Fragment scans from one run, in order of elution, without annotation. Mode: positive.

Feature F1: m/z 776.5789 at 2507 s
strong (>30%): 522.5017
medium (5-30%): 183.9421 285.1522 464.0769 493.4731 504.2043 508.3514 530.5096 657.4058 732.7284 756.8405 758.5363 774.1066
weak (<5%): 573.2792

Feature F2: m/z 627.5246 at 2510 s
strong (>30%): 339.2541 340.3156 341.3881
medium (5-30%): 203.2308 204.1328 271.3081 347.2886 542.9576 585.1352 610.6534
weak (<5%): 191.1288 241.2231 301.3629 315.3007

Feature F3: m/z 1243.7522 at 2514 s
strong (>30%): 516.4319 563.9535 755.4742 893.3239 987.4767 1013.5620 1017.8984 1112.2026 1158.5800 1185.6598 1194.8505 1226.0531 1238.4261
medium (5-30%): 710.1559

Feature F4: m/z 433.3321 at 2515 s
strong (>30%): 210.9087 313.2524 320.9481 322.1774 323.0260 416.2064
medium (5-30%): 97.9515 273.2334 295.0597 307.3263 337.2250 377.3069 415.4679

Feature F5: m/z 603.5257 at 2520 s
strong (>30%): 265.2278 267.2635 314.9093 321.2554 339.0582 340.2802 345.3295 346.3383 347.3319 529.5359
medium (5-30%): 161.2010 189.1485 547.5980 585.6387

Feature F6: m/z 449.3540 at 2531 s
strong (>30%): 141.1220 142.1883 289.0757 290.1218 291.2188
medium (5-30%): 85.0413 143.1196 307.2033 308.2438 309.2363 391.0906 392.9559 431.4906 449.3590

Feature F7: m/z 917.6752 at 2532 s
strong (>30%): 469.3516 470.3700 471.3479

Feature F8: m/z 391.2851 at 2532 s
strong (>30%): 148.9332 279.0892
medium (5-30%): 113.1098 166.9899 191.1594 261.1296 285.2320 374.4503
weak (<5%): 71.0427 161.1111 260.0083 267.1826 332.1189 347.6582

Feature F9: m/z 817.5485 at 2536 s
strong (>30%): 184.0732 283.0188
medium (5-30%): 101.1039 183.9100 185.0768 198.9741 202.1329 216.1178 219.1750 496.2433 499.8330 565.9155 617.0631
weak (<5%): 209.2257

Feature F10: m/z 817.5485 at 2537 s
strong (>30%): 194.1708 282.9050 479.2558 535.6281 555.3503 575.6016 632.6284 634.4227 731.4565 758.2631 799.0333
medium (5-30%): 451.4439 465.2876 564.4576

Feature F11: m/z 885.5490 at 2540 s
strong (>30%): 184.0731 283.0187
medium (5-30%): 185.0773 284.0221 285.0234 602.5224 603.5250 625.5122
weak (<5%): 203.0519 265.0088 285.2216 313.2776 341.3012 601.5151

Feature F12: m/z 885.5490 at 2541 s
strong (>30%): 283.0460 313.2388 564.2366 623.7660 624.6359 625.5623 811.7400 812.4509 843.0405 858.5890 867.4902
medium (5-30%): 284.1777 643.6393

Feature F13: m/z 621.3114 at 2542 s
strong (>30%): 565.2421 621.3154
medium (5-30%): 271.2017 279.1512 335.1552 433.1789 509.2720
weak (<5%): 215.1258 241.1815 320.9034 377.0650 433.9015 453.1274

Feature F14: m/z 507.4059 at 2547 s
strong (>30%): 448.2920 489.3937
medium (5-30%): 225.0495 250.1740 253.0616 414.7823 422.4594 447.3286 449.1808 450.2677 453.2742 471.4612 472.3000 490.4570

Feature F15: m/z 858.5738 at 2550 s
strong (>30%): 183.9873 282.9666 598.6111 858.5865
medium (5-30%): 184.9592 576.5797 597.5035 673.6854 771.7502 784.8109 799.6394 812.4722 840.6611 841.6093

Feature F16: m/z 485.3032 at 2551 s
strong (>30%): 453.3028 466.5424 467.5016 468.2754 473.0459
medium (5-30%): 242.1607 243.2752 283.0859 411.3881 426.3924 427.2186 429.5009 458.0200 476.4270

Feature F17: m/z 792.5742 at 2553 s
strong (>30%): 184.0841 437.2821 463.3143 509.2503 733.4877
medium (5-30%): 438.0349 465.3778 530.5283 692.6780 694.7419 705.4767 707.8273 774.5560 775.4946

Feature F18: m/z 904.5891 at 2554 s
strong (>30%): 184.0729 286.9895 819.5098
medium (5-30%): 111.8744 244.2292 447.3485 518.8010 739.9033
weak (<5%): 155.0184

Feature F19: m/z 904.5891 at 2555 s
strong (>30%): 287.0262 819.5802 886.6116
medium (5-30%): 475.3795 527.5555 591.0157 775.2399 815.9296 818.5742 828.4359 831.2928 844.8726 847.4706 896.1436

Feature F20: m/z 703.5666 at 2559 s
strong (>30%): 184.0753
medium (5-30%): 185.1321 315.7419 496.2724 518.3879 519.3572 545.4833 603.6740 649.0278 661.6832 673.5433 685.5379 686.5253 688.0788

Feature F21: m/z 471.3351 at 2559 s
strong (>30%): 471.3349
medium (5-30%): 329.1715 330.1754
weak (<5%): 171.0053 172.0097 243.2950 331.1782 359.7622

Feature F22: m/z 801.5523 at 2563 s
strong (>30%): 184.0755 219.2318 444.3979 462.3658 518.5568 741.3953 783.4479
medium (5-30%): 271.1619 295.1575 587.1810 629.5317 687.9382 739.6731 784.5016

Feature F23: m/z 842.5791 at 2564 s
strong (>30%): 262.2415 500.5380 518.6080 755.5532 768.6615 783.6782 824.7324
medium (5-30%): 377.0932 530.4102 687.9347 702.5426 769.4827 784.6140 825.7174

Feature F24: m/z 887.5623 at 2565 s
strong (>30%): 663.8252 802.6490 829.7250 869.4480
medium (5-30%): 369.3740 524.4031 585.5839 631.2720 645.6128 646.6446 649.0013 674.3796 799.9574 801.4502

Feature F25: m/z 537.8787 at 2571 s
strong (>30%): 281.1448 519.4287 520.2707 521.1917
medium (5-30%): 282.2071 300.2488 327.3295 365.3384 383.7015 477.3792 492.3695 493.4758 504.1323 510.5073

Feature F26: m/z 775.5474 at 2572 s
strong (>30%): 420.4287 503.4576 519.2587 621.5792 651.7715 695.8308 757.4467
medium (5-30%): 357.2817 444.0942 603.5906 649.2452 726.7218 743.7771 770.0670

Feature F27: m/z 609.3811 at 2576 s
strong (>30%): 293.6954 353.3389 463.2120 483.5587 553.3655 566.3585 590.4223 591.6171
medium (5-30%): 167.0305 168.0111 168.8553 298.8976

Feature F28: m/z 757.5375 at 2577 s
strong (>30%): 184.0730 339.2888
medium (5-30%): 149.0444 155.0104 185.0771 186.0776 195.0027 207.9973 265.2517 281.0514 299.0620 359.0284 415.0398
weak (<5%): 109.1010

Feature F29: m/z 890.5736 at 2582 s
strong (>30%): 286.9901
medium (5-30%): 134.0927 184.0730 226.7826 232.8186 256.1579 287.9930 386.0829 481.3129 701.4432 777.9077 788.6859 803.5665 820.8508

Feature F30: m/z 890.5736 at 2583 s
strong (>30%): 287.0191 803.6537
medium (5-30%): 287.9542 442.4098 621.0834 630.6574 756.6073 770.9264 802.6865 830.6102 831.8829 848.9080 872.7219 873.6379

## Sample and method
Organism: Homo sapiens
MS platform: LTQ Orbitrap Velos
Study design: Human Calu-3 lung cells were infected with pandemic H1N1 influenza virus (Cal04) or mock-infected, and lipids were profiled over a time course. Five biological replicates per condition and time point were collected.
Preparation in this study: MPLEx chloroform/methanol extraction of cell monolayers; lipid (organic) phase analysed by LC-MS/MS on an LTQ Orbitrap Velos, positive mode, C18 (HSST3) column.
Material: cultured lung cells, lipid extract
Treatment: mock infection
Time: 12 h
Method: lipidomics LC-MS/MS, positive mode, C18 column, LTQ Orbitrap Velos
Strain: Calu-3
Extract: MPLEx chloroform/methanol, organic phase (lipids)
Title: Human Calu-3 cell lipidome response to H1N1
Keywords: omics, lipidomics, H7N9
Accession: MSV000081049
